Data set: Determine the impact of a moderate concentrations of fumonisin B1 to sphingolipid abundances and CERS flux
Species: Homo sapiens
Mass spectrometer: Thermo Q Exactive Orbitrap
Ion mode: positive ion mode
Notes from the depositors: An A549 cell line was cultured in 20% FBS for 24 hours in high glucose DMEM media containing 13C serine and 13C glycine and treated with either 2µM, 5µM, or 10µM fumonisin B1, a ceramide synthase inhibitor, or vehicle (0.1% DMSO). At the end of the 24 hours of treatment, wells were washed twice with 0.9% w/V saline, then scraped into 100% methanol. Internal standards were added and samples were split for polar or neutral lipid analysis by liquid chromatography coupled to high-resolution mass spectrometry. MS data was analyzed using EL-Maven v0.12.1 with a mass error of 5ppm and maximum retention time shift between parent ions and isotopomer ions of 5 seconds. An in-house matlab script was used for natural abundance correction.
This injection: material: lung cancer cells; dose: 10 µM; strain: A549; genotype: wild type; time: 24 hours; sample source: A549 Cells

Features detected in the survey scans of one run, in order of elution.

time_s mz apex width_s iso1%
811 838.714 1.5e5 3 -
811 1249.124 1.4e5 3 -
812 646.582 1.5e6 5 52
812 805.709 1.4e6 6 48
812 856.681 1.1e6 8 64
812 803.701 7.8e5 5 65
812 702.549 6.5e5 5 54
812 394.337 6.1e5 5 26
812 784.623 6.0e5 9 56
812 1300.146 5.4e5 4 69
812 814.689 3.0e5 14 -
812 830.713 2.8e5 7 -
812 862.702 2.3e5 5 -
812 685.569 2.0e5 4 -
812 550.629 1.8e5 8 -
812 825.683 1.4e5 4 -
812 878.662 2.1e5 7 -
812 898.651 1.8e5 2 -
812 393.195 1.4e5 33 -
812 864.687 1.4e5 5 -
812 602.490 1.2e5 31 -
813 916.678 3.2e5 10 63
813 860.696 2.0e5 6 -
813 530.528 1.9e5 6 -
813 1206.315 1.6e5 7 101
813 663.588 1.6e5 5 -
813 806.605 1.5e5 8 -
813 877.802 1.4e5 13 -
813 362.217 1.4e5 18 -
813 647.671 6.8e5 5 38
813 824.651 4.7e5 7 50
813 664.697 4.6e5 6 51
813 827.673 2.9e5 8 -
813 874.669 2.5e5 5 65
813 1451.256 2.4e5 6 101
813 832.716 1.6e5 4 -
813 945.716 1.6e5 7 -
813 690.501 1.4e5 23 -
813 669.654 1.2e5 7 -
814 1453.261 4.1e5 4 63
814 684.651 2.6e5 6 -
814 1503.273 2.0e5 4 80
814 807.715 1.8e5 7 -
814 1204.314 1.4e5 7 93
814 1501.271 1.4e5 3 93
814 1654.384 2.7e5 4 68
814 1246.535 2.3e5 6 196
814 645.655 1.8e5 7 -
814 944.712 1.6e5 19 -
815 855.664 1.1e6 7 28
815 847.718 5.1e5 9 60
815 896.702 4.5e5 7 -
815 1246.034 3.8e5 3 118
815 838.184 2.8e5 4 -
815 1277.018 2.4e5 5 -
815 846.714 2.2e5 8 -
815 1235.544 1.6e5 5 102
815 769.675 1.6e5 250 -
815 864.648 1.4e5 7 -
815 388.342 1.3e5 16 -
815 1632.402 5.3e5 4 85
815 804.678 5.3e5 6 -
815 895.642 4.8e5 12 66
815 839.187 4.3e5 5 83
815 822.579 1.6e5 16 -
815 778.610 1.5e5 7 -
815 1275.013 1.3e5 3 121
815 921.693 1.3e5 5 -
816 897.649 6.4e5 12 45
816 808.624 5.8e5 5 57
816 831.724 2.9e5 6 -
816 780.617 2.1e5 6 58
816 1630.397 2.0e5 4 111
816 636.621 1.8e5 6 -
816 1277.518 1.8e5 5 -
816 779.612 1.3e5 4 -
816 793.785 1.3e5 4 -
816 853.657 8.7e5 7 66
816 824.698 5.1e5 6 49
816 845.712 3.4e5 7 -
816 714.604 2.5e5 7 66
816 799.698 1.5e5 6 -
816 1235.042 1.5e5 3 -
816 685.436 1.3e5 10 -
817 604.603 5.8e5 6 63
817 830.605 2.1e5 5 -
817 867.697 2.0e5 4 -
817 623.617 1.9e5 5 -
817 664.652 1.4e5 4 -
817 606.610 6.6e5 6 41
817 624.621 4.4e5 6 44
817 882.697 3.4e5 14 59
817 646.603 2.8e5 5 -
817 880.678 1.7e5 7 -
817 662.645 1.6e5 9 -
817 686.202 1.6e5 7 -
817 318.191 1.4e5 17 -
818 922.662 2.8e5 13 63
818 669.544 1.6e5 13 -
818 344.226 1.4e5 232 -
